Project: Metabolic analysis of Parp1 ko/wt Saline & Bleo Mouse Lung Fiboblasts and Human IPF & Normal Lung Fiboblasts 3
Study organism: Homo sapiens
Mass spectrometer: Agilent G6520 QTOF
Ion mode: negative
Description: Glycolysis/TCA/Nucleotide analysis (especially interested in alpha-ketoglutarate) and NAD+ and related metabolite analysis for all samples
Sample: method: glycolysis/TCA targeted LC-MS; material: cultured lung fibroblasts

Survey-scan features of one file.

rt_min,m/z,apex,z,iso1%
11.99,176.983,5.6e2,-,-
12.01,1063.020,5.7e2,-,-
12.01,185.156,5.2e2,-,-
12.04,197.806,1.0e3,-,-
12.06,250.040,5.3e2,-,-
12.07,208.070,5.8e2,-,-
12.07,299.006,4.7e2,-,-
12.09,171.103,9.6e2,-,-
12.09,174.990,5.6e2,-,-
12.09,271.158,4.9e2,-,-
12.09,223.018,4.7e2,-,-
12.11,130.087,7.3e2,-,-
12.11,253.216,7.0e2,-,-
12.16,174.954,5.6e2,-,-
12.16,345.091,5.0e2,-,-
12.17,1005.977,6.2e2,-,-
12.19,129.092,7.2e2,-,-
12.21,193.051,7.7e2,-,-
12.21,263.048,7.1e2,-,-
12.24,208.072,6.2e2,-,-
12.26,223.021,8.7e2,-,-
12.26,160.842,4.8e2,-,-
12.27,171.136,1.2e3,-,-
12.31,195.808,6.4e2,-,-
12.32,288.909,8.6e2,-,-
12.32,174.953,5.8e2,-,-
12.36,909.049,5.0e2,-,-
12.37,241.214,8.8e2,-,-
12.37,130.087,7.5e2,-,-
12.37,271.086,4.9e2,-,-
12.39,330.919,5.4e2,-,-
12.39,181.010,5.2e2,-,-
12.39,192.957,4.9e2,-,-
12.42,978.977,6.4e2,-,-
12.42,199.171,5.8e2,-,-
12.42,201.027,4.9e2,-,-
12.44,728.996,5.9e2,-,-
12.44,994.029,4.8e2,-,-
12.47,208.071,5.8e2,-,-
12.47,174.989,5.6e2,-,-
12.49,241.218,7.7e2,-,-
12.49,982.307,6.8e2,-,-
12.49,325.017,6.2e2,-,-
12.49,693.966,5.4e2,-,-
12.50,176.045,8.5e2,-,-
12.52,116.071,6.8e2,-,-
12.52,279.233,4.7e2,-,-
12.54,118.968,1.2e3,-,-
12.54,160.841,5.2e2,-,-
12.60,248.041,7.0e2,-,-
12.60,258.845,5.6e2,-,-
12.62,271.087,5.4e2,-,-
12.65,285.099,1.1e3,-,-
12.65,152.882,8.6e2,-,-
12.65,274.051,7.8e2,-,-
12.67,284.270,9.9e2,-,-
12.72,199.167,6.1e2,-,-
12.72,208.071,5.1e2,-,-
12.72,235.178,5.0e2,-,-
12.74,198.893,6.0e2,-,-
12.75,305.020,7.7e2,-,-
12.75,129.089,7.6e2,-,-
12.75,1007.997,4.8e2,-,-
12.77,119.135,1.1e3,-,-
12.77,285.100,1.0e3,-,-
12.79,141.124,6.2e2,-,-
12.80,288.906,9.3e2,-,-
12.80,118.970,8.5e2,-,-
12.80,233.924,5.4e2,-,-
12.80,299.007,5.3e2,-,-
12.80,728.990,4.7e2,-,-
12.82,193.054,9.4e2,-,-
12.84,223.021,1.1e3,-,-
12.85,246.979,5.6e2,-,-
12.87,181.006,6.9e2,-,-
12.87,325.012,5.0e2,-,-
12.89,755.984,1.1e3,-,-
12.89,882.024,6.1e2,-,-
12.90,150.885,7.1e2,-,-
12.90,235.180,7.0e2,-,-
12.90,274.053,6.1e2,-,-
12.92,171.135,1.0e3,-,-
12.92,135.893,8.9e2,-,-
12.92,281.248,8.8e2,-,-
12.92,198.892,6.2e2,-,-
12.92,258.848,6.0e2,-,-
12.92,230.914,5.8e2,-,-
12.92,909.052,5.0e2,-,-
12.92,192.068,4.8e2,-,-
12.92,1007.986,4.8e2,-,-
12.94,258.916,6.0e2,-,-
12.94,266.998,5.5e2,-,-
12.95,163.024,1.2e3,-,-
12.95,299.004,7.9e2,-,-
12.97,241.215,1.0e3,-,-
12.99,141.123,6.1e2,-,-
12.99,174.954,5.4e2,-,-
12.99,982.425,5.0e2,-,-
13.03,174.991,8.7e2,-,-
13.03,1005.972,7.6e2,-,-
13.03,1033.980,6.1e2,-,-
13.05,234.927,6.2e2,-,-
13.05,728.998,5.2e2,-,-
13.05,192.955,4.7e2,-,-
13.07,195.810,6.5e2,-,-
13.07,274.050,5.0e2,-,-
13.08,281.247,9.4e2,-,-
13.08,94.924,8.7e2,-,-
13.10,223.023,1.1e3,-,-
13.10,125.042,5.6e2,-,-
13.13,241.217,8.9e2,-,-
13.13,162.839,5.0e2,-,-
13.17,235.179,7.1e2,-,-
13.20,305.020,7.9e2,-,-
13.20,269.248,5.9e2,-,-
13.22,223.027,7.0e2,-,-
13.22,209.931,5.6e2,-,-
13.23,176.046,6.9e2,-,-
13.23,982.389,5.2e2,-,-
13.25,258.919,5.9e2,-,-
13.25,150.887,5.6e2,-,-
13.28,171.138,1.1e3,-,-
13.28,118.968,7.1e2,-,-
13.28,199.169,6.9e2,-,-
13.28,199.803,5.4e2,-,-
13.33,234.920,6.9e2,-,-
13.33,246.979,6.4e2,-,-
13.33,192.069,5.1e2,-,-
13.35,193.054,9.5e2,-,-
13.35,233.926,6.1e2,-,-
13.35,249.974,4.8e2,-,-
13.37,171.101,9.5e2,-,-
13.38,160.839,5.2e2,-,-
13.42,136.933,7.5e2,-,-
13.42,234.927,6.8e2,-,-
13.43,223.023,8.1e2,-,-
13.43,160.841,5.3e2,-,-
13.45,287.913,5.5e2,-,-
13.48,192.069,4.7e2,-,-
13.52,261.057,1.2e3,-,-
13.52,254.957,6.1e2,-,-
13.53,130.087,7.5e2,-,-
13.53,134.971,6.5e2,-,-
13.55,177.035,4.8e2,-,-
13.57,909.051,5.2e2,-,-
13.57,187.096,4.9e2,-,-
13.58,196.902,5.7e2,-,-
13.58,728.990,5.4e2,-,-
13.60,116.072,6.1e2,-,-
13.60,130.084,5.3e2,-,-
13.62,233.922,8.4e2,-,-
13.62,292.890,5.9e2,-,-
13.62,253.214,5.0e2,-,-
13.63,325.017,7.6e2,-,-
13.63,235.182,6.5e2,-,-
13.65,171.100,6.7e2,-,-
13.65,201.025,5.7e2,-,-
13.65,230.916,4.8e2,-,-
13.66,272.881,5.7e2,-,-
13.68,984.003,1.2e3,-,-
13.68,129.089,8.1e2,-,-
13.68,176.043,7.6e2,-,-
13.68,181.007,6.4e2,-,-
13.68,263.050,5.3e2,-,-
13.70,116.927,5.5e2,-,-
13.70,887.983,5.0e2,-,-
13.70,487.287,4.7e2,-,-
13.71,233.923,7.3e2,-,-
13.71,364.887,7.0e2,-,-
13.71,327.014,4.9e2,-,-
13.71,135.896,4.9e2,-,-
13.73,1080.009,6.5e2,-,-
13.75,272.885,5.3e2,-,-
13.76,755.982,7.6e2,-,-
13.78,209.934,6.2e2,-,-
13.80,171.136,1.1e3,-,-
13.80,193.056,7.8e2,-,-
13.80,287.909,6.2e2,-,-
13.81,983.991,9.5e2,-,-
13.83,227.203,8.8e2,-,-
13.83,129.091,7.6e2,-,-
13.85,134.971,5.6e2,-,-
13.85,173.954,5.2e2,-,-
13.86,171.103,9.4e2,-,-
13.86,150.886,5.2e2,-,-
13.88,195.905,8.8e2,-,-
13.90,174.954,7.9e2,-,-
13.90,248.043,6.5e2,-,-
13.91,199.172,5.6e2,-,-
13.91,292.891,5.6e2,-,-
13.91,173.957,5.6e2,-,-
13.93,234.921,1.1e3,-,-
13.93,325.017,8.1e2,-,-
13.93,208.071,5.7e2,-,-
13.95,121.030,1.3e3,-,-
13.95,235.178,6.9e2,-,-
13.95,192.959,6.1e2,-,-
13.96,193.053,8.1e2,-,-
13.98,119.135,1.2e3,-,-
14.00,581.950,6.3e2,-,-
14.00,287.911,6.2e2,-,-
14.01,227.200,9.6e2,-,-
14.01,755.979,7.2e2,-,-
14.03,285.099,1.2e3,-,-
14.03,250.983,4.9e2,-,-
14.05,116.927,7.3e2,-,-
14.06,258.918,7.7e2,-,-
14.06,160.842,6.0e2,-,-
14.08,281.247,9.3e2,-,-
14.08,173.958,5.4e2,-,-
14.10,984.011,1.1e3,-,-
14.10,197.808,5.5e2,-,-
14.11,250.980,6.6e2,-,-
14.11,487.287,6.0e2,-,-
14.11,257.815,4.8e2,-,-
14.13,176.044,8.5e2,-,-
14.15,235.176,6.2e2,-,-
14.16,312.906,5.6e2,-,-
14.18,209.933,8.2e2,-,-
14.18,160.840,5.2e2,-,-
14.18,176.896,4.9e2,-,-
14.18,1008.003,4.8e2,-,-
14.20,982.291,8.3e2,-,-
14.20,292.889,7.6e2,-,-
14.20,728.995,4.7e2,-,-
14.21,258.922,8.4e2,-,-
14.21,996.285,5.7e2,-,-
14.21,581.956,5.7e2,-,-
14.21,253.215,5.5e2,-,-
14.21,693.975,4.9e2,-,-
14.23,978.962,5.1e2,-,-
14.26,263.055,5.4e2,-,-
14.28,310.901,7.3e2,-,-
14.28,1063.017,7.0e2,-,-
14.28,159.842,5.2e2,-,-
14.28,192.959,4.7e2,-,-
14.29,201.026,5.7e2,-,-
14.31,284.266,1.0e3,-,-
14.31,173.955,5.1e2,-,-
14.33,195.905,5.1e2,-,-
14.34,235.182,6.7e2,-,-
14.34,174.989,6.3e2,-,-
14.34,115.038,4.8e2,-,-
14.36,197.806,1.1e3,-,-
14.36,241.216,9.9e2,-,-
14.36,255.822,5.8e2,-,-
14.36,199.806,5.6e2,-,-
14.41,196.903,4.8e2,-,-
14.41,269.244,4.8e2,-,-
14.43,325.016,1.1e3,-,-
14.46,142.020,4.8e2,-,-
14.48,258.923,8.7e2,-,-
14.48,171.101,8.2e2,-,-
14.48,330.914,5.7e2,-,-
14.48,116.928,5.6e2,-,-
14.49,263.051,5.3e2,-,-
14.49,254.961,4.9e2,-,-
14.51,195.033,7.6e2,-,-
14.51,364.891,6.9e2,-,-
14.51,1176.240,6.0e2,-,-
14.53,171.137,1.0e3,-,-
14.53,235.180,5.8e2,-,-
14.53,159.842,5.6e2,-,-
14.53,299.002,5.0e2,-,-
14.54,984.007,1.1e3,-,-
14.54,195.903,4.8e2,-,-
14.56,274.050,9.1e2,-,-
14.56,285.097,6.5e2,-,-
14.56,312.906,6.0e2,-,-
14.58,1008.000,5.0e2,-,-
14.61,258.919,1.1e3,-,-
14.61,233.926,7.9e2,-,-
14.61,195.809,7.9e2,-,-
14.61,364.886,7.3e2,-,-
14.61,250.982,7.0e2,-,-
14.61,235.183,6.7e2,-,-
14.61,135.896,5.1e2,-,-
14.63,284.268,1.0e3,-,-
14.64,176.045,8.5e2,-,-
14.66,201.024,7.4e2,-,-
14.68,130.088,8.0e2,-,-
14.69,193.053,7.8e2,-,-
14.69,330.915,7.6e2,-,-
14.71,325.020,1.2e3,-,-
14.71,269.246,6.4e2,-,-
14.73,209.935,8.1e2,-,-
14.73,201.030,6.5e2,-,-
14.74,261.055,1.2e3,-,-
14.74,581.960,5.8e2,-,-
14.76,274.053,9.1e2,-,-
14.76,248.042,6.6e2,-,-
14.76,161.841,6.3e2,-,-
14.76,235.181,5.6e2,-,-
14.76,199.171,4.7e2,-,-
14.78,138.017,6.5e2,-,-
14.78,136.933,6.3e2,-,-
14.78,142.021,5.8e2,-,-
14.79,129.090,6.7e2,-,-
14.82,287.911,7.5e2,-,-
14.82,312.907,7.2e2,-,-
14.82,199.804,5.8e2,-,-
14.84,212.926,7.6e2,-,-
14.84,263.052,5.1e2,-,-
14.86,233.923,1.2e3,-,-
14.86,193.051,6.5e2,-,-
14.86,339.035,5.9e2,-,-
14.87,325.016,1.2e3,-,-
14.87,310.901,5.9e2,-,-
14.87,162.838,5.2e2,-,-
14.87,978.988,5.1e2,-,-
14.87,212.930,5.0e2,-,-
14.89,489.279,5.1e2,-,-
14.91,336.899,6.7e2,-,-
14.92,470.254,6.9e2,-,-
14.92,159.844,6.1e2,-,-
14.92,989.010,4.9e2,-,-
14.94,284.267,1.1e3,-,-
14.94,241.214,8.8e2,-,-
14.94,152.939,5.9e2,-,-
14.94,255.818,5.2e2,-,-
14.94,208.072,4.7e2,-,-
14.94,211.927,4.7e2,-,-
14.96,135.894,7.7e2,-,-
14.96,290.903,6.5e2,-,-
14.97,121.028,7.5e2,-,-
14.97,176.979,6.9e2,-,-
14.99,173.957,8.1e2,-,-
14.99,195.030,5.9e2,-,-
14.99,289.905,4.9e2,-,-
15.01,364.889,8.9e2,-,-
15.01,248.043,7.7e2,-,-
15.01,250.978,5.3e2,-,-
15.01,693.959,4.7e2,-,-
15.02,984.006,1.2e3,-,-
15.02,119.135,1.1e3,-,-
15.04,327.015,7.8e2,-,-
15.04,856.981,6.9e2,-,-
15.06,274.051,7.1e2,-,-
15.07,780.018,1.3e3,1,26
15.07,177.039,5.3e2,-,-
15.07,345.085,5.2e2,-,-
15.07,255.821,5.1e2,-,-
15.07,195.906,4.8e2,-,-
15.11,176.046,8.7e2,-,-
15.11,176.982,7.9e2,-,-
15.12,577.032,8.8e2,-,-
15.12,171.104,5.9e2,-,-
15.14,619.989,5.6e2,-,-
15.16,684.079,1.0e3,-,-
15.16,116.967,9.7e2,-,-
15.16,959.976,9.2e2,-,-
15.16,1005.971,7.6e2,-,-
15.16,174.989,7.3e2,-,-
15.16,581.954,5.8e2,-,-
15.16,709.940,5.5e2,-,-
15.16,176.895,4.8e2,-,-
15.17,598.009,6.2e2,-,-
15.17,993.647,6.0e2,1,58
15.21,700.073,9.3e2,-,-
15.21,328.039,5.1e2,-,-
15.22,121.031,1.0e3,-,-
15.22,778.017,8.2e2,-,-
15.22,662.595,5.4e2,-,-
15.24,281.248,9.5e2,-,-
15.24,699.078,6.5e2,-,-
15.24,543.057,6.1e2,-,-
15.26,171.138,9.6e2,-,-
15.26,241.216,7.0e2,-,-
15.26,299.004,6.5e2,-,-
15.27,292.896,4.9e2,-,-
15.29,882.022,5.5e2,-,-
15.31,136.935,8.8e2,-,-
15.31,208.070,5.5e2,-,-
15.32,235.178,5.6e2,-,-
15.34,157.087,5.8e2,-,-
15.36,193.053,6.5e2,-,-
15.36,327.013,6.2e2,-,-
15.36,196.905,5.9e2,-,-
15.37,581.956,6.1e2,-,-
15.37,212.933,5.8e2,-,-
15.37,909.051,5.6e2,-,-
15.39,299.007,6.0e2,-,-
15.39,1007.987,5.7e2,-,-
15.39,339.032,4.8e2,-,-
15.40,327.018,5.0e2,-,-
15.42,152.937,5.9e2,-,-
15.42,336.898,5.7e2,-,-
15.45,285.099,6.1e2,-,-
15.47,199.167,5.6e2,-,-
15.50,212.928,6.8e2,-,-
15.50,268.900,5.8e2,-,-
15.52,209.933,9.3e2,-,-
15.54,211.930,5.0e2,-,-
15.55,470.253,7.3e2,-,-
15.55,1005.978,6.8e2,-,-
15.55,214.915,5.6e2,-,-
15.57,281.248,1.0e3,-,-
15.57,310.903,9.7e2,1,33
15.57,176.043,9.4e2,-,-
15.57,170.830,5.2e2,-,-
